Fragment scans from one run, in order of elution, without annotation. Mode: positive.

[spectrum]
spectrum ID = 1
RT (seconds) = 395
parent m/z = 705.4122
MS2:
133.0837/10;
144.0740/5;
155.0973/3;
166.0813/3;
177.1069/5;
247.2004/5;
291.2251/4;
451.2198/5;
495.2445/3;
639.3610/3;
644.0004/7;
702.3973/6;
702.9078/4;
705.4095/100

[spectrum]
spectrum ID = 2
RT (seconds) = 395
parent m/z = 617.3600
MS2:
89.0600/4;
102.0654/3;
133.0856/6;
177.1113/4;
247.1992/5;
248.9726/3;
269.9371/3;
288.9221/3;
290.9219/5;
291.2256/3;
291.9362/3;
309.9428/4;
311.9420/3;
329.9541/4;
331.9478/9;
333.9431/4;
351.9558/7;
353.9491/3;
371.9582/5;
373.9547/5;
391.9678/4;
393.9650/19;
395.9562/4;
411.9687/5;
413.9716/12;
415.9649/10;
451.2204/3;
455.9790/19;
457.9782/6;
475.9847/20;
477.9802/32;
539.9965/93;
558.0076/31;
614.3540/8;
614.8531/3;
617.3582/100

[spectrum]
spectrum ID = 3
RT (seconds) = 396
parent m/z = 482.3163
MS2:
85.0992/2;
95.0839/2;
98.9851/2;
155.0068/4;
267.2639/3;
310.3066/18;
311.3093/4;
341.2994/100;
342.3036/23;
343.3115/3

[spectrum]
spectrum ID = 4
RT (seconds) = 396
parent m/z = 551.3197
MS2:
122.0694/4;
133.0823/5;
147.0738/4;
247.2005/5;
341.2971/5;
461.2573/4;
463.2048/4;
477.2215/4;
495.2345/6;
548.3129/16;
548.8082/6;
549.3113/5;
551.3177/100

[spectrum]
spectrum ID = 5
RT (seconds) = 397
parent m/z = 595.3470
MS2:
133.0834/8;
166.0863/6;
177.1042/5;
251.0701/5;
477.2164/9;
495.2444/6;
592.3356/17;
592.8309/7;
593.3379/6;
595.3448/100

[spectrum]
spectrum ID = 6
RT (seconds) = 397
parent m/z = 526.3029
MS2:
104.1051/17;
133.0825/4;
155.0066/5;
167.9773/8;
184.0707/100;
185.0766/3;
247.2037/4;
341.2993/30;
342.3051/7;
354.2986/7;
465.2266/17;
466.2316/5;
469.2309/5;
506.3557/4;
524.3666/23

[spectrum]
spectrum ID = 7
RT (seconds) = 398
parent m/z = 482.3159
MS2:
109.0989/4;
155.0078/4;
173.0190/3;
310.3040/21;
311.3087/3;
341.2995/100;
342.3042/22;
343.3046/3;
451.2141/3

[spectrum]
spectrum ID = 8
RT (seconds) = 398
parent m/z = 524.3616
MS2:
104.1051/20;
124.9969/6;
184.0699/100;
185.0736/5;
258.1062/4;
341.3002/6;
342.3046/2;
506.3516/4;
524.3625/28

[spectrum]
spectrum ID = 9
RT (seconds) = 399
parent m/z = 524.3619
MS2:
86.0955/4;
104.1055/22;
124.9979/7;
184.0703/100;
185.0736/6;
258.1048/3;
341.2989/6;
506.3510/5;
524.3622/22

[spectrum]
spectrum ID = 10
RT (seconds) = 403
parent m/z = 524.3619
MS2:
86.0957/4;
104.1068/15;
124.9968/4;
184.0697/100;
185.0696/8;
258.1034/3;
341.2982/12;
342.3047/3;
469.2233/5;
506.3484/5;
524.3633/19

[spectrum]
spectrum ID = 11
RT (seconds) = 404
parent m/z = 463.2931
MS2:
168.9521/5;
186.9648/2;
294.3115/17;
295.3178/3;
312.3195/7;
448.3003/2;
463.2958/100

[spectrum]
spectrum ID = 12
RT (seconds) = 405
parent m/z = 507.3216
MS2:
150.9443/6;
168.9545/4;
336.3188/3;
367.3152/20;
449.1976/4;
507.3197/100

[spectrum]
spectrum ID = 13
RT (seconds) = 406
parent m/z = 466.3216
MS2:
155.0074/5;
294.3105/100;
295.3134/26;
296.3179/2;
312.3205/24;
313.3233/6;
392.2872/6;
393.2909/2;
448.3148/3;
463.2969/6;
464.2970/3;
466.3217/10

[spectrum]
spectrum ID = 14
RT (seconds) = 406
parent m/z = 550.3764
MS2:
86.0958/3;
104.1059/20;
124.9992/5;
166.0612/3;
184.0700/100;
185.0724/8;
258.1041/4;
367.3148/3;
479.2330/2;
495.2360/3;
532.3665/6;
533.3650/2;
550.3775/32

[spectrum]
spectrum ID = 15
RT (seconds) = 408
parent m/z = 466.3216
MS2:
169.0238/8;
294.3115/100;
295.3128/26;
296.3204/4;
312.3193/22;
313.3140/3;
339.2820/15;
340.2879/7;
392.2849/4;
448.3146/6;
463.2952/20;
464.2954/7;
466.3233/6

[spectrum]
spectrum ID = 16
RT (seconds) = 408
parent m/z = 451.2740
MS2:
83.0846/3;
95.0850/5;
97.1008/4;
107.0827/3;
109.1007/3;
111.1157/3;
112.9987/48;
121.0981/3;
131.0101/2;
135.1156/4;
169.0232/63;
170.0263/5;
187.0333/9;
265.2486/6;
339.2840/100;
340.2877/25;
341.2894/3

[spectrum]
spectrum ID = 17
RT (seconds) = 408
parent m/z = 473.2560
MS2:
107.0840/3;
134.9794/26;
150.9444/3;
209.0172/9;
339.2833/29;
340.2877/11;
379.2722/7;
455.2378/4;
473.2550/100

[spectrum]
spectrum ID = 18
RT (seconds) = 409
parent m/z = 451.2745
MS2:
95.0843/3;
97.1003/5;
107.0845/2;
109.0981/2;
112.9979/49;
121.1000/6;
123.1135/2;
135.1147/4;
149.1263/2;
169.0229/65;
170.0256/4;
187.0357/5;
247.2376/3;
265.2497/5;
339.2840/100;
340.2879/21;
341.2895/4

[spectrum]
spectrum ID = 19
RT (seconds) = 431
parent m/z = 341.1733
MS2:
183.0276/5;
223.0631/4;
229.0677/4;
241.0733/5;
263.0935/4;
341.1725/100

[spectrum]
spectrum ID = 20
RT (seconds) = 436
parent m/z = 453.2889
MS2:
95.0852/3;
112.9974/63;
114.0013/3;
123.1140/3;
137.1304/3;
169.0229/80;
170.0255/6;
187.0326/9;
267.2603/3;
285.2702/4;
339.2832/9;
341.2993/100;
342.3041/27

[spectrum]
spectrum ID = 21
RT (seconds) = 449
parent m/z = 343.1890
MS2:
110.9756/2;
183.0309/6;
187.0231/2;
189.0409/2;
193.0484/2;
201.0412/3;
207.0291/1;
211.0590/3;
223.0590/3;
227.0570/2;
263.0973/3;
281.1013/3;
343.1885/100

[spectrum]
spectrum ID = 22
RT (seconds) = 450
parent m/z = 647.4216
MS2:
343.1890/100;
344.1921/23;
345.1942/3;
361.1988/32;
362.2018/6

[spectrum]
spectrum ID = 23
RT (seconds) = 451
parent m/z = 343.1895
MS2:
105.0010/7;
229.0719/5;
321.2248/11;
337.1994/12;
343.1871/100

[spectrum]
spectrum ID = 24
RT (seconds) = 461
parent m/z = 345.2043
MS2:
110.9730/6;
345.2045/100

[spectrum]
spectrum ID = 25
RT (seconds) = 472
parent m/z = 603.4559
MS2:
321.2043/31;
322.2066/8;
339.2153/100;
340.2172/21;
341.2123/3;
357.2248/28;
358.2256/4

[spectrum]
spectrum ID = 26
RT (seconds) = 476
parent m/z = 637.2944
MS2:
147.1143/7;
239.0434/4;
295.1053/2;
337.0175/27;
338.0216/3;
393.0795/40;
394.0830/6;
469.1097/6;
525.1709/33;
526.1746/9;
581.2325/100;
582.2355/34;
583.2384/7;
637.2942/36

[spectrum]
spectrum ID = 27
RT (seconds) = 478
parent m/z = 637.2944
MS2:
147.1144/9;
239.0422/5;
295.1054/2;
337.0174/37;
338.0212/5;
393.0794/53;
394.0819/6;
469.1087/8;
525.1708/35;
526.1743/11;
581.2325/100;
582.2362/33;
583.2394/6;
637.2942/34

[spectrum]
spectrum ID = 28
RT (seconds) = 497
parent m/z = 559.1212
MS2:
223.0602/6;
225.0583/6;
227.0408/5;
286.9987/8;
300.0533/5;
357.0633/12;
559.1201/100

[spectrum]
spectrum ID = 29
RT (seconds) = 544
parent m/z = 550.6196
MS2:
184.8889/3;
298.3413/3;
548.6050/5;
550.6179/100

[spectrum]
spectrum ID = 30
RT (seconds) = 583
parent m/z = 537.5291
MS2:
281.2917/14;
282.2740/100;
283.2781/22;
284.2757/2;
299.3005/26;
300.3006/4;
537.5283/6

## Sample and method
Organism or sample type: Homo sapiens
Mass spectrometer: impact
Clinical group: inflammatory bowel disease
Material: intestinal biopsy
